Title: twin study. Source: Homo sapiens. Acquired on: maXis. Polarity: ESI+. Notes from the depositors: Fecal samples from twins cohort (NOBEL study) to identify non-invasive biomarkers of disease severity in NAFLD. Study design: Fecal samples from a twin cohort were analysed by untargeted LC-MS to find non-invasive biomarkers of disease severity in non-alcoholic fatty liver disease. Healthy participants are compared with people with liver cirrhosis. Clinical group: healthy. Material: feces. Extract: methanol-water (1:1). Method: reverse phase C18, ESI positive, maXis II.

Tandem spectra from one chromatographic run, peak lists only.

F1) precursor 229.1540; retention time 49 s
86.094 (33), 116.069 (94), 129.106 (10), 151.039 (8), 168.985 (13), 183.113 (20), 187.012 (5), 211.187 (11), 223.004 (12), 225.901 (12), 229.156 (100)

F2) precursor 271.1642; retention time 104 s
84.045 (5), 86.095 (6), 94.065 (9), 95.062 (7), 117.087 (8), 134.102 (6), 136.077 (10), 150.092 (5), 154.086 (12), 186.090 (7), 189.078 (8), 204.940 (5), 218.150 (6), 226.116 (8), 238.052 (6), 253.153 (14), 254.937 (5), 258.110 (6), 271.166 (100)

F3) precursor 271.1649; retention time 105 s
80.044 (10), 96.043 (8), 109.107 (10), 133.060 (8), 135.080 (4), 149.055 (10), 157.047 (6), 159.032 (11), 164.141 (9), 210.070 (5), 247.005 (6), 247.051 (7), 266.083 (8), 268.939 (7), 269.090 (5), 271.164 (100)

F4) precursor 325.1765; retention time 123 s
83.049 (64), 84.043 (32), 101.058 (27), 116.073 (48), 116.987 (30), 134.011 (33), 136.085 (41), 139.074 (30), 160.113 (26), 163.086 (65), 179.995 (32), 181.161 (44), 207.110 (100), 208.121 (55), 225.126 (53), 226.129 (44), 233.023 (18), 240.296 (24), 242.032 (24), 264.089 (38), 267.101 (26), 280.070 (53), 283.997 (45), 285.280 (52), 288.128 (26), 297.146 (33), 303.141 (42), 303.288 (56), 304.875 (45), 306.175 (29), 323.188 (20)

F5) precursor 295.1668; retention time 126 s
83.045 (7), 86.096 (32), 87.102 (7), 95.058 (14), 133.080 (12), 138.076 (8), 152.035 (10), 172.073 (7), 178.018 (11), 182.054 (5), 195.108 (31), 196.112 (8), 206.976 (7), 228.936 (5), 232.054 (13), 242.076 (9), 250.118 (4), 252.916 (8), 278.009 (8), 279.710 (5), 293.147 (6), 295.168 (100)

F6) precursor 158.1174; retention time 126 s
83.048 (10), 97.064 (9), 112.009 (12), 116.986 (8), 124.998 (8), 130.968 (7), 140.110 (8), 142.983 (16), 158.119 (100)

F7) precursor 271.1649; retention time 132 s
97.060 (3), 98.093 (6), 136.072 (3), 137.094 (8), 138.092 (5), 145.054 (6), 171.111 (9), 172.049 (8), 173.070 (5), 187.000 (5), 201.120 (5), 210.126 (9), 226.127 (7), 238.080 (12), 242.039 (6), 253.146 (5), 271.166 (100)

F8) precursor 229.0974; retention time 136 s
84.078 (10), 85.065 (5), 108.080 (9), 129.099 (7), 130.067 (5), 131.036 (6), 139.051 (6), 140.055 (7), 143.038 (7), 148.986 (8), 152.071 (5), 168.067 (6), 183.094 (100), 184.094 (5), 191.022 (6), 206.019 (5), 208.073 (6), 209.188 (5), 213.099 (4), 215.056 (6), 229.099 (87)

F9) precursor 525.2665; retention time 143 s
84.045 (7), 84.081 (7), 89.060 (6), 128.089 (6), 133.061 (10), 141.070 (6), 144.095 (7), 145.110 (5), 149.027 (6), 168.073 (7), 169.102 (6), 184.060 (5), 190.083 (10), 214.040 (6), 215.135 (5), 234.067 (7), 240.139 (7), 246.085 (6), 247.143 (6), 257.102 (6), 260.104 (6), 292.086 (6), 299.218 (5), 324.165 (5), 330.123 (6), 336.151 (9), 367.268 (8), 373.123 (5), 375.188 (10), 393.194 (15), 408.138 (9), 417.111 (6), 453.190 (6), 508.293 (7), 523.229 (15), 525.265 (100)

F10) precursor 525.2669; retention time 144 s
81.033 (6), 126.048 (6), 137.076 (11), 147.092 (6), 172.076 (7), 181.111 (9), 184.052 (10), 192.105 (6), 211.074 (6), 213.107 (12), 249.085 (6), 261.142 (8), 268.160 (6), 277.117 (9), 282.132 (6), 309.144 (12), 321.030 (6), 324.194 (8), 325.134 (6), 334.093 (8), 337.160 (7), 338.068 (6), 348.163 (8), 355.144 (7), 363.063 (6), 375.181 (12), 378.134 (6), 393.168 (7), 410.137 (7), 410.231 (8), 500.670 (6), 518.628 (6), 522.472 (7), 523.222 (19), 523.267 (21), 525.265 (100)

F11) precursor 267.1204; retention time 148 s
83.085 (7), 84.080 (9), 93.051 (10), 95.066 (8), 100.039 (7), 117.062 (9), 121.012 (8), 137.080 (8), 153.052 (8), 155.044 (6), 166.082 (5), 167.115 (8), 177.130 (5), 180.098 (11), 198.998 (3), 217.007 (11), 219.065 (5), 223.064 (7), 225.850 (4), 228.102 (5), 243.042 (6), 244.173 (10), 247.053 (9), 248.130 (7), 249.085 (9), 267.122 (100)

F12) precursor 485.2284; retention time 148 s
165.073 (12), 170.099 (10), 180.102 (68), 182.082 (12), 182.116 (32), 188.092 (12), 195.076 (20), 199.145 (15), 216.095 (11), 223.120 (13), 224.107 (12), 227.133 (13), 235.126 (39), 236.130 (29), 238.101 (12), 240.133 (11), 244.133 (13), 247.147 (12), 249.101 (12), 253.157 (19), 284.117 (10), 295.160 (28), 308.175 (87), 309.178 (11), 310.162 (14), 356.194 (10), 371.122 (11), 408.206 (10), 423.227 (100), 424.234 (28), 439.222 (19), 467.219 (47), 468.238 (13), 482.207 (11), 482.259 (16), 482.283 (12)

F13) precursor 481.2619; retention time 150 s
110.071 (9), 120.080 (6), 131.037 (6), 135.075 (7), 136.077 (7), 145.075 (6), 148.123 (9), 157.066 (8), 158.075 (6), 166.074 (6), 167.081 (7), 178.065 (6), 181.103 (9), 184.111 (7), 185.088 (8), 215.076 (9), 220.132 (6), 238.116 (12), 241.091 (10), 251.124 (8), 263.091 (6), 265.142 (6), 268.126 (6), 269.065 (9), 283.144 (7), 292.137 (9), 297.074 (6), 329.072 (7), 341.154 (6), 354.188 (8), 364.717 (6), 384.161 (8), 437.213 (6), 467.220 (10), 479.246 (10), 481.262 (100)

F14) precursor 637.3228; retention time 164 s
164.069 (5), 180.102 (5), 195.094 (3), 196.096 (6), 200.116 (3), 209.105 (4), 210.115 (5), 211.122 (4), 222.104 (3), 224.107 (3), 224.132 (5), 225.143 (5), 228.145 (3), 239.151 (5), 240.164 (3), 245.165 (3), 256.111 (3), 269.128 (22), 270.133 (12), 271.146 (10), 283.145 (4), 284.153 (4), 285.158 (17), 299.172 (3), 301.148 (3), 305.188 (3), 325.156 (6), 343.166 (54), 344.173 (100), 345.175 (17), 469.262 (5), 487.224 (3), 512.239 (3), 538.183 (3), 635.318 (6), 637.325 (75)

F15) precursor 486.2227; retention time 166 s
107.072 (6), 110.071 (15), 128.055 (6), 136.079 (6), 138.092 (21), 156.080 (7), 162.092 (5), 164.087 (6), 168.064 (21), 178.098 (17), 180.098 (7), 182.081 (13), 193.117 (5), 196.109 (17), 199.080 (5), 217.087 (5), 225.128 (5), 240.115 (5), 243.111 (8), 245.133 (7), 252.105 (6), 262.121 (6), 266.132 (6), 270.153 (5), 271.112 (6), 286.105 (8), 289.116 (11), 303.174 (6), 304.115 (6), 345.141 (46), 349.062 (5), 349.138 (100), 350.145 (7), 359.193 (14), 361.191 (6), 484.296 (29)

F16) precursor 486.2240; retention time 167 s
85.065 (17), 120.077 (24), 140.068 (17), 146.107 (15), 156.086 (16), 160.087 (15), 168.059 (19), 172.116 (14), 178.099 (25), 180.047 (16), 181.104 (20), 182.081 (18), 189.066 (14), 196.108 (48), 197.097 (20), 200.121 (13), 225.107 (27), 225.149 (15), 228.097 (16), 229.107 (14), 249.080 (15), 251.109 (17), 253.175 (15), 267.146 (13), 273.096 (20), 273.123 (21), 299.141 (15), 345.144 (75), 346.134 (16), 349.141 (100), 359.195 (18), 454.290 (13), 469.126 (14), 472.248 (14), 484.204 (14), 484.290 (52)

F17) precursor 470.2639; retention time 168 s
95.060 (2), 109.101 (2), 110.071 (5), 156.077 (2), 166.086 (6), 171.082 (2), 180.104 (3), 181.105 (2), 197.129 (2), 295.109 (1), 344.165 (2), 345.182 (16), 346.181 (4), 422.291 (4), 468.207 (2), 468.307 (73), 470.264 (100)

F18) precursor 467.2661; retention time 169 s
108.081 (34), 110.071 (90), 128.076 (32), 141.070 (36), 143.072 (32), 147.090 (69), 152.063 (45), 156.080 (31), 161.098 (43), 168.105 (31), 169.110 (37), 170.061 (36), 171.078 (77), 173.094 (48), 175.045 (50), 178.083 (45), 179.098 (32), 180.106 (46), 185.098 (100), 193.104 (33), 194.104 (78), 195.084 (45), 206.078 (35), 211.116 (52), 223.124 (59), 224.073 (33), 255.140 (44), 261.121 (79), 279.141 (67), 297.145 (44), 300.181 (43), 351.189 (32), 375.376 (33), 450.228 (39), 465.204 (33), 465.299 (32)

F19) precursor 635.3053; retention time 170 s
180.098 (16), 195.113 (10), 196.095 (8), 199.124 (12), 201.119 (9), 203.055 (9), 224.128 (10), 227.111 (7), 249.127 (7), 255.091 (9), 270.138 (14), 279.135 (10), 282.105 (13), 282.138 (10), 283.105 (8), 283.134 (9), 284.110 (14), 285.129 (9), 304.149 (7), 311.137 (9), 325.152 (7), 334.074 (8), 343.127 (100), 344.136 (19), 344.171 (7), 345.145 (7), 362.148 (9), 378.179 (7), 391.187 (8), 435.179 (9), 450.212 (17), 503.119 (7), 510.224 (86), 511.233 (15), 633.277 (10), 635.304 (96)

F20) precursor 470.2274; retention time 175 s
120.085 (3), 128.061 (3), 138.052 (4), 143.084 (3), 147.078 (3), 157.101 (5), 162.093 (2), 166.049 (6), 170.088 (3), 173.105 (3), 174.077 (3), 180.099 (3), 186.116 (3), 197.070 (3), 197.097 (3), 198.075 (3), 199.124 (3), 211.088 (3), 213.101 (13), 213.139 (4), 224.102 (5), 225.103 (4), 226.108 (3), 239.115 (5), 240.126 (6), 243.114 (2), 259.137 (3), 263.140 (3), 267.113 (5), 281.127 (3), 284.122 (3), 309.120 (3), 317.154 (5), 345.144 (100), 346.147 (13), 470.224 (9)

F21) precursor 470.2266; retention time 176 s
138.053 (3), 145.107 (3), 180.100 (2), 197.109 (2), 267.112 (2), 281.149 (2), 287.142 (3), 317.150 (3), 345.144 (100), 346.146 (23), 347.152 (4), 470.229 (12)

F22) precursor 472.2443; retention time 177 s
99.078 (16), 144.077 (20), 147.081 (14), 152.076 (20), 161.106 (14), 170.092 (16), 170.111 (18), 177.040 (13), 180.099 (42), 192.018 (14), 199.124 (25), 201.103 (14), 215.119 (16), 222.139 (15), 225.104 (14), 227.114 (41), 232.080 (13), 240.111 (15), 241.124 (22), 242.116 (17), 269.152 (14), 273.134 (28), 281.135 (13), 284.124 (20), 286.133 (15), 287.137 (51), 310.103 (16), 311.142 (23), 317.135 (18), 317.162 (26), 345.092 (16), 345.146 (100), 346.145 (35), 429.120 (18), 470.238 (21), 472.240 (63)

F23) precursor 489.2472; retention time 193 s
96.052 (4), 117.091 (6), 117.996 (3), 129.049 (4), 144.088 (7), 147.079 (6), 159.121 (5), 165.066 (4), 180.113 (5), 203.106 (5), 209.126 (7), 211.143 (4), 221.073 (4), 232.086 (4), 235.142 (3), 239.181 (4), 247.101 (3), 251.158 (3), 264.826 (3), 267.088 (3), 273.220 (4), 308.984 (4), 321.102 (5), 329.166 (9), 330.173 (5), 334.129 (4), 373.162 (36), 374.169 (11), 375.056 (3), 381.176 (4), 387.211 (3), 389.127 (5), 412.330 (4), 453.321 (3), 487.299 (3), 489.250 (100)

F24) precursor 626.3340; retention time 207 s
116.999 (3), 180.100 (4), 193.092 (3), 199.077 (3), 205.130 (3), 206.082 (3), 221.107 (3), 224.101 (3), 241.091 (4), 248.090 (5), 249.099 (4), 265.129 (5), 277.084 (3), 281.223 (3), 302.121 (4), 307.106 (3), 324.154 (3), 329.113 (3), 330.184 (3), 331.988 (3), 336.169 (18), 337.177 (7), 353.189 (4), 354.142 (3), 369.187 (3), 413.040 (3), 483.260 (3), 498.187 (3), 501.245 (38), 502.248 (12), 502.291 (4), 507.128 (3), 566.271 (4), 605.295 (3), 623.026 (8), 626.336 (100)

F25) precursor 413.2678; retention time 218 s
143.077 (7), 145.102 (9), 150.089 (7), 154.079 (6), 158.064 (11), 159.118 (4), 164.119 (11), 187.026 (7), 189.069 (7), 223.094 (8), 233.067 (6), 236.110 (7), 257.103 (6), 269.041 (7), 271.236 (6), 301.218 (4), 316.064 (8), 334.227 (9), 340.269 (7), 356.265 (5), 369.283 (7), 379.186 (4), 413.269 (100)

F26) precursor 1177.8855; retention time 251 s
175.148 (2), 195.137 (3), 201.165 (2), 215.180 (4), 221.154 (3), 243.209 (3), 247.168 (3), 275.201 (3), 321.258 (3), 339.268 (6), 357.279 (100), 358.282 (22), 359.284 (2), 375.289 (9), 767.589 (3), 785.592 (40), 786.596 (19), 787.603 (4)

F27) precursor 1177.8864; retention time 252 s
145.102 (2), 149.131 (2), 161.133 (2), 163.147 (3), 175.146 (2), 195.137 (4), 215.180 (5), 221.153 (2), 229.193 (3), 243.210 (2), 247.170 (4), 275.200 (2), 339.268 (9), 340.270 (2), 355.264 (3), 357.278 (100), 358.283 (27), 359.285 (4), 375.289 (8), 785.594 (33), 786.596 (15), 787.605 (4)

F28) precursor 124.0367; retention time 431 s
81.068 (100)

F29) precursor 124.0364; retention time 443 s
123.096 (8), 123.964 (7), 124.041 (16), 124.060 (7), 124.088 (100), 124.115 (5)

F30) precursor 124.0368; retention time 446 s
83.061 (13), 124.037 (100)
